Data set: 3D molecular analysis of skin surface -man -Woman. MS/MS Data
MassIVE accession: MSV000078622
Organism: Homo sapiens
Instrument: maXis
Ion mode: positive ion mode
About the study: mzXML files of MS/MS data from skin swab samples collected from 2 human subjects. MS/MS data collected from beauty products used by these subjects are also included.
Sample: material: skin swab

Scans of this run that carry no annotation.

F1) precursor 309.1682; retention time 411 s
135.0062 82
142.1516 93
218.8737 84
241.1271 73
249.9071 73
253.9530 86
285.9339 52
289.1970 91
293.2188 86
309.1680 100

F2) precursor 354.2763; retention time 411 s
113.0794 68
161.1356 68
222.9731 91
250.2249 86
256.9905 95
292.8940 71
300.9898 100
322.1497 95
331.3022 79
351.2979 95

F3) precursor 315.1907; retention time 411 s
124.0023 76
132.8543 74
135.0029 80
173.0117 90
201.9393 94
209.1455 86
219.9820 67
233.1083 74
254.2512 67
313.2159 100

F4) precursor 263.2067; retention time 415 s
125.0324 35
261.1371 100

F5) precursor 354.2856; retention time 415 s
99.0670 87
219.0531 85
219.1356 66
293.9232 77
295.2005 64
313.2967 74
313.9129 66
326.4065 75
332.3038 100
351.9944 74

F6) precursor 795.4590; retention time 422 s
242.9318 79
413.7578 74
519.2241 61
588.9991 100
616.9279 69
702.7744 71
709.7446 64
710.6992 74
763.6445 74
793.4208 69

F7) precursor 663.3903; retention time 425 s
133.0079 60
135.0078 100
191.1824 58
270.9724 68
281.1721 65
292.9176 55
312.9828 63
315.0097 55
572.9120 46
627.8791 58

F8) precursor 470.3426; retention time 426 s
217.9618 61
259.1192 67
276.9769 89
284.8075 91
333.0043 100
427.2929 63
430.9245 77
455.0893 74
457.3080 72
468.4261 68

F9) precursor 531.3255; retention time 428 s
247.9318 55
316.0174 65
317.0866 80
352.8269 82
359.0327 39
385.9470 88
387.8532 100
465.9524 75
522.9434 57
529.3840 73

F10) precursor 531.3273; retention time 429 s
226.9151 75
297.2482 73
344.8585 67
351.0090 84
375.1246 94
483.1790 78
528.2675 73
528.6334 87
529.3228 95
529.8145 100

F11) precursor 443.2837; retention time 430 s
135.0097 81
192.8147 77
293.7627 64
334.9206 66
357.8914 89
358.1286 66
359.0216 75
397.1376 72
430.3875 68
441.2633 100

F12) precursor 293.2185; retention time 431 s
83.0055 16
112.1185 15
135.0027 19
158.1231 17
160.1357 100
161.1556 20
247.8756 23
273.2162 35
274.2292 20
277.1324 14

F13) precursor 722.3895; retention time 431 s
135.0004 100
158.8951 81
308.9822 87
312.9933 94
372.9620 100
377.9554 91
402.2179 87
422.0152 98
441.2424 83
479.2289 89

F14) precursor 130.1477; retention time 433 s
82.6885 93
111.2207 93
115.5322 86
127.5459 100

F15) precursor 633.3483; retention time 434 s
239.0948 73
279.1304 62
279.9555 56
353.2275 61
392.1687 61
450.8246 52
516.2219 52
540.9115 52
554.2899 62
631.0545 100

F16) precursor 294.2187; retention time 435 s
89.9827 21
114.0994 17
140.9582 11
155.8771 8
160.1357 100
161.1386 20
163.9770 13
262.7710 13
275.1156 11
292.1144 13

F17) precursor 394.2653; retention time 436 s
97.0669 73
139.0393 73
150.0324 77
158.0184 77
237.1142 68
277.2053 71
285.1702 100
287.1428 61
329.1588 63
349.1885 68

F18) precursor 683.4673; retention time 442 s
134.0289 16
135.0029 16
255.8401 15
315.0247 17
353.1192 21
353.2682 100
354.2735 31
557.2128 15
585.9508 15
681.3327 20

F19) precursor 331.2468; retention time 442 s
107.9691 32
109.1030 64
239.2357 100
240.2417 50
254.7114 46
259.0810 38
265.9645 32
313.2754 77
314.2681 37
329.1953 37

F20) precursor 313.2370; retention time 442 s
108.0538 48
130.9666 68
141.0221 93
149.1321 80
156.0412 95
156.8925 95
176.9786 100
220.9629 82
233.8593 27
311.1621 73

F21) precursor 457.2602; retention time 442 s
326.2988 68
327.0721 51
329.2169 55
329.2422 49
348.0037 60
349.0179 77
367.9565 68
415.2388 100
455.3316 75
457.2657 77

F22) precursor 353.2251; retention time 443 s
131.0941 34
198.1903 32
229.0368 35
259.3021 35
313.2902 31
314.2999 51
331.3041 100
332.3002 41
338.3465 62
348.8061 31

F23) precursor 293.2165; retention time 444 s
142.1279 21
154.1356 13
154.9717 12
160.1369 100
161.1391 23
231.9734 18
234.9378 13
273.2179 14
273.2409 16
291.1326 17

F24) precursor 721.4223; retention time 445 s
135.0007 80
229.2026 89
263.0585 100
294.9411 80
302.9507 71
314.0227 71
315.0109 76
363.8231 69
559.8752 73
707.4410 93

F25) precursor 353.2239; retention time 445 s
131.0851 75
174.8673 81
186.0912 71
218.1789 83
295.2809 84
315.3041 81
319.7578 100
331.3243 92
338.0020 71
338.3390 79

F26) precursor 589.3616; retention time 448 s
270.9859 94
274.8354 78
314.9931 64
317.9064 80
381.8812 100
382.9981 66
403.9085 96
472.9166 74
503.6673 78
524.0329 80

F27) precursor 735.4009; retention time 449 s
230.8596 100
247.0185 93
272.9518 74
309.9632 78
461.9506 85
550.8855 82
569.9828 78
585.0416 78
605.8970 80
689.5098 76

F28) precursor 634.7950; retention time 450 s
137.0337 100
218.8092 66
220.0649 75
279.1210 77
315.0075 80
372.3406 66
564.3291 66
567.9655 88
590.9381 84
632.3328 79

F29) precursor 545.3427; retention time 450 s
115.0796 86
145.1019 78
270.9876 100
273.9064 80
350.8950 69
437.8397 63
446.8378 86
497.1868 76
542.2794 73
543.3179 73

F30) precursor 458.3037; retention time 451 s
155.9546 85
201.0585 83
225.8831 100
310.0021 73
331.1632 75
331.2139 81
416.1465 75
419.3759 96
423.2644 94
455.4984 77

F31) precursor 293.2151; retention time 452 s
121.0772 22
126.9828 22
134.0200 18
149.9816 12
160.1360 100
161.1384 15
169.8153 19
195.1683 14
244.9961 18
274.2290 10

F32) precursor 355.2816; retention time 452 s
151.1170 33
247.0249 35
313.2915 27
321.3114 31
331.3131 27
332.3010 27
353.1947 28
353.2655 100
353.4079 28
355.2853 78

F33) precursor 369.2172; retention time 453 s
144.0920 88
213.1419 67
235.9764 100
285.1744 84
299.9417 63
336.7669 71
366.2034 90
367.1446 82
367.3606 92
369.2218 76

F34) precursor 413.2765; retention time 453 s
135.0027 78
184.8880 67
244.9961 75
290.9700 58
297.0331 64
304.9666 62
325.9580 59
353.2598 67
397.4164 55
411.3444 100

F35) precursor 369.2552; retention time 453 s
229.1546 59
253.1296 93
269.7363 54
303.9319 59
341.7589 82
351.3981 52
363.0760 61
367.2627 52
367.3495 68
369.2579 100

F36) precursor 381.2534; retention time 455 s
175.0361 76
263.2818 100
309.2109 80
312.9911 67
329.9333 13
338.3321 35
378.3362 78
379.3510 78

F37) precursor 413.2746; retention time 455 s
205.0482 39
219.0598 39
260.9943 34
293.9618 43
349.8932 33
411.1565 42
411.2574 35
411.3348 37
411.3726 38
413.2803 100

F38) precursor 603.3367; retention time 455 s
140.0695 98
243.1219 81
271.0881 81
276.1936 100
290.2343 68
315.0069 92
331.9243 72
464.1395 79
489.0035 72
601.6978 72

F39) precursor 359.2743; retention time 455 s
142.8218 34
254.9759 25
265.7025 28
267.2706 100
268.2705 62
269.2826 30
285.2812 31
341.3070 87
342.3089 69
349.9043 31

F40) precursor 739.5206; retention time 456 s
135.0056 21
182.8940 18
371.1556 19
379.2840 18
381.2969 100
382.2990 36
383.3051 18
385.1869 18
588.9863 18
736.5015 18

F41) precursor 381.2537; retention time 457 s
135.0147 72
268.0818 63
316.0716 82
359.3206 57
363.3339 54
377.4653 81
378.3279 72
378.7644 100
379.3295 69
379.3621 57

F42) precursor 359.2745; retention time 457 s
125.1574 34
204.0831 37
236.2393 37
267.2696 62
269.2822 34
300.1864 38
341.3059 100
341.3337 34
342.1784 33
357.2790 46

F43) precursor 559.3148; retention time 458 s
135.0052 77
251.1295 74
287.1504 79
336.0332 91
381.2869 68
472.2596 81
556.3826 68
557.1903 100
557.2889 92
557.3594 75

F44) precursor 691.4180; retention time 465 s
147.9101 100
152.9006 80
307.0239 66
336.9458 68
355.2095 62
381.2947 70
427.2693 71
469.0132 64
580.7131 88
605.9021 71

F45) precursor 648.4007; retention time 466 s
133.9346 90
286.9075 83
308.9549 92
315.2229 83
338.9686 88
355.2843 94
444.0443 88
452.8727 92
585.0222 100
606.5485 100

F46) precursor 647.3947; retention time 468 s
284.1602 61
298.0730 64
331.2713 73
371.1588 61
436.2207 72
463.2901 67
611.3412 73
613.3799 84
635.1964 100
645.3604 69

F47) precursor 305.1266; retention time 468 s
103.0760 75
160.0766 100
200.0747 98
209.1198 65
265.1379 77
303.1066 63

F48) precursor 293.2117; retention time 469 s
98.0991 13
116.9765 15
140.1093 18
142.1399 13
160.1351 100
161.0399 13
161.1385 18
169.9917 12
204.1229 13
273.2216 13

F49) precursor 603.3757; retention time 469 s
127.0411 78
135.0077 100
184.8961 65
345.1628 76
393.2146 57
401.9357 72
414.9454 69
428.4094 69
475.1051 63
542.3207 78

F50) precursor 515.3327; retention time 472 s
296.9544 69
314.9996 100
360.0378 84
411.2812 89
464.0233 61
475.2527 57
482.3109 69
512.2747 61
513.4329 64
513.7215 80

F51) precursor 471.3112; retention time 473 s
200.9513 34
270.9810 100
291.0042 32
303.0724 34
364.9062 31
403.3416 50
407.3600 46
445.6607 38
469.2446 49
469.3790 49

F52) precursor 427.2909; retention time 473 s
266.9689 71
290.3053 96
292.9560 87
293.0139 79
341.7812 100
343.2101 96
412.3232 85
417.2270 90
425.2895 85
425.3467 96

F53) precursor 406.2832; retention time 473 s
144.8550 78
233.8994 78
266.1729 78
270.9764 94
326.7204 100
337.0556 83
348.9964 83
360.3185 85
382.1270 74
404.1510 93

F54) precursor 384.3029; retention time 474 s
108.0955 26
125.0996 30
204.2624 32
212.2105 25
246.0439 25
288.0212 26
338.3401 100
339.3420 70
381.2911 25
381.8625 26

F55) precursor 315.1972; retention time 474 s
87.0569 56
135.0032 78
187.9146 54
210.9629 53
212.7935 100
243.1155 60
258.0097 74
296.3239 47
297.7918 57
313.2089 50

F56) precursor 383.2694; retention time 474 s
135.0042 39
150.9899 35
245.1177 39
273.0672 39
293.6887 39
313.1845 39
315.0046 40
338.3423 100
339.3420 79
381.2903 86

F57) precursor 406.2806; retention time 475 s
132.9877 98
144.0180 74
239.9887 100
255.9649 78
270.9753 66
360.3247 74
402.8701 28

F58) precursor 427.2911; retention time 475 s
153.0090 56
158.9684 73
206.8901 78
226.9568 66
275.0008 59
301.0734 53
345.9362 100
413.2975 84
425.1292 80
425.2072 61

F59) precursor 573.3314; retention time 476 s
135.0055 77
140.8996 100
173.0932 64
270.9830 79
321.9110 68
388.8469 74
458.8254 66
463.1150 70
533.0094 79
539.8398 70

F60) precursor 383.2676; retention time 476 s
127.1376 28
216.9207 23
234.8468 30
254.1343 23
269.8737 26
314.9159 27
338.3449 26
339.3354 24
363.1065 26
381.2968 100

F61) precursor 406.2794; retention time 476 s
270.9764 60
346.0731 90
359.2415 68
362.3296 64
362.8790 66
363.3530 78
363.9792 68
375.7276 100
391.3269 84
394.2690 74

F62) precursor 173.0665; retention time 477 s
111.0322 98
125.1107 71
137.9718 76
153.1345 100
154.9695 67
171.1144 90

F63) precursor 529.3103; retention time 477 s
270.9796 77
271.1827 82
359.0339 66
400.0190 62
401.1940 67
440.7296 100
525.2824 82
526.2817 64
526.3136 87
527.2545 66

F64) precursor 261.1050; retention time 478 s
111.1203 100
229.1546 71
229.2661 16
245.0116 33
259.0774 76
259.1112 70
259.1807 56

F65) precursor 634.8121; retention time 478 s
127.0837 51
225.0493 46
252.9682 46
270.9731 40
280.1660 50
301.2078 41
569.2991 38
586.9445 39
586.9783 43
631.4316 100

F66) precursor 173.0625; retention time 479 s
78.0634 81
90.1207 57
96.8633 45
140.1069 79
158.9707 53
159.0962 100
164.8959 70
171.1507 79

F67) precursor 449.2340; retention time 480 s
123.0404 17
184.8934 11
256.2992 15
302.3106 12
325.1717 16
381.2973 100
382.3035 32
407.2031 12
447.3062 12
449.2341 11

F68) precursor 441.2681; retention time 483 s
175.0387 30
305.9337 43
330.0198 45
381.1357 33
381.2812 32
381.3047 29
398.2621 38
415.2174 47
438.2394 28
441.2631 100

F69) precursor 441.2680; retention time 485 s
239.0864 48
273.0611 45
357.1365 25
381.2885 41
382.3061 41
419.2212 32
424.0428 29
429.2134 39
438.3937 38
441.2678 100

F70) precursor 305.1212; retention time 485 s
102.8762 84
140.0741 64
215.1309 100
276.2861 41
285.2789 75
287.1574 61
303.1112 54
303.1470 95

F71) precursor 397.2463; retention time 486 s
128.9887 93
179.2204 11
205.9896 100
287.2417 84
299.1189 50
302.2589 11
305.3528 68
329.1998 57
379.3159 91
395.3091 55

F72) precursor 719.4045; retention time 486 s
209.0424 51
220.9369 100
256.9561 61
270.9930 70
440.9515 54
444.1330 52
503.3156 54
516.9246 65
555.1353 52
717.3425 58

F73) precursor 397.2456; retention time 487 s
119.0887 77
135.0056 90
227.1950 12
232.0528 100
264.2189 65
276.8156 12
329.2432 69
354.2954 54
378.2896 79

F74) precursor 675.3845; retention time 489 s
135.0078 72
219.0802 75
226.9700 72
242.8486 69
319.1891 100
319.2353 93
388.9411 85
406.9543 79
556.5049 74
567.1648 82

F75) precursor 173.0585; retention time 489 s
107.0903 100
107.9321 11
127.9624 98
171.0650 60

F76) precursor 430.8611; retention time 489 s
158.9734 35
226.9513 100
253.2120 26
260.0722 25
311.3032 24
362.1857 32
373.2746 24
428.2408 25
428.7268 37
429.3231 49

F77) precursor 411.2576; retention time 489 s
133.9371 59
324.3829 76
327.1736 84
330.2403 73
365.9332 76
372.1720 71
393.2305 76
408.2238 63
409.1853 100
409.2256 78

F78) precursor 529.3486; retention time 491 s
77.0943 96
247.0219 100
283.1619 82
395.9463 92
426.1351 73
487.3017 55
495.2807 94
526.3369 86
527.3509 63
527.4468 67

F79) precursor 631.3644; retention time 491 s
226.9571 100
233.1909 38
280.1963 33
294.9348 35
312.8959 40
316.0117 36
362.9523 51
565.5313 43
619.8641 39
628.4050 44

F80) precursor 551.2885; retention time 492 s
172.0372 80
226.9581 70
328.9904 100
381.3068 53
399.9836 63
481.2586 58
509.4235 53
548.3437 52
548.8378 67
549.2481 69

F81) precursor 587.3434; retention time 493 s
204.1458 77
226.0595 73
228.0896 82
247.9077 66
310.8645 50
315.0057 100
367.7436 60
450.9695 66
473.9176 63
476.9245 69

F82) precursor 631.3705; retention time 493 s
135.0032 75
158.9634 70
238.9232 85
269.2595 81
270.9765 81
299.2461 75
379.9206 64
495.3735 100
590.5421 72
628.9136 70

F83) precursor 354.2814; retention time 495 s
113.0817 54
131.0898 47
203.1603 47
313.2886 100
331.3020 76
332.3022 64
336.3069 47
338.3463 53
349.3049 48
354.2833 66

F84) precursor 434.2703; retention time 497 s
226.9550 81
244.1435 85
296.1012 100
320.8694 87
363.9299 72
364.9366 81
387.0049 87
388.8626 63
420.2361 72
425.8845 74

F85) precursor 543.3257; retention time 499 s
184.8907 76
200.9540 61
226.9538 100
270.9784 98
271.0845 66
281.9910 71
306.0101 69
433.2296 69
460.3014 69
541.3679 90

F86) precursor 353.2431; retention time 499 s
142.1305 22
160.1372 22
218.1798 33
218.9241 25
313.2903 21
314.2876 27
331.3007 100
335.2422 21
338.3416 26
351.2870 44

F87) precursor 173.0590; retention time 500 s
101.0037 100
106.0406 14
171.0910 61

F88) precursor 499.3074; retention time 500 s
208.1313 55
226.9535 92
300.9938 37
328.0020 42
366.9464 38
381.8896 45
430.9092 51
480.3027 59
497.2620 36
497.3818 100

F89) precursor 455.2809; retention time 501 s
160.8986 67
249.1342 100
319.1713 62
381.3065 71
387.2279 92
413.2690 58
414.2792 87
416.8651 58
453.1483 56
453.3263 56

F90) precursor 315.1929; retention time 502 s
78.8708 54
129.0903 55
133.9923 80
135.0054 77
195.9419 32
213.0751 46
245.0709 48
258.0800 51
313.1549 49
313.2097 100

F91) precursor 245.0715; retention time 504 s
107.9734 35
135.0055 100
142.1803 72
203.9923 93
226.9550 33
242.9914 43

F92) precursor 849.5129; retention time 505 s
129.9941 77
135.0019 84
271.0004 77
329.2504 77
363.9263 77
394.4195 94
422.9371 100
580.8384 77
601.1071 84
691.9565 75

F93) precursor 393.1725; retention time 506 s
243.9508 100
313.1704 63
353.2734 89
391.2562 95
391.2873 87

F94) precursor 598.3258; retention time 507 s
143.8414 39
397.0201 41
427.0269 44
464.9155 38
522.8547 42
527.2823 41
594.9849 42
595.3781 100
595.8561 49
596.3752 55

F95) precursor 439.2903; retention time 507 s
77.0541 25
262.9040 35
303.9738 29
306.9300 21
315.0008 29
376.9631 40
381.3028 23
437.2375 100
437.4275 26
437.7772 32

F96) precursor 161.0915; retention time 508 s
101.0218 31
118.0702 27
122.0976 18
131.0648 21
132.0805 26
135.1073 26
144.0801 22
145.0803 19
146.0882 100
147.1057 22

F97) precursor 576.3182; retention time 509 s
160.9694 63
226.9436 77
253.1267 61
330.8846 77
407.1393 61
506.9653 68
565.4036 90
573.3911 73
573.8909 100
574.4044 92

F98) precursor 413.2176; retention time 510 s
138.0608 67
282.9612 100
297.9122 59
345.8883 55
353.2699 67
371.1481 64
371.1828 78
396.4219 59
397.3852 71
411.3215 84

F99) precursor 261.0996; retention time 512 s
82.9061 84
175.0282 78
187.0537 86
220.9783 48
243.0783 90
259.0858 100
259.1178 84

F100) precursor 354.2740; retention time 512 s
113.0691 96
121.9921 100
131.0922 77
245.2269 74
288.9203 66
293.2695 72
313.2903 75
331.3009 72
332.2977 85
338.3393 89
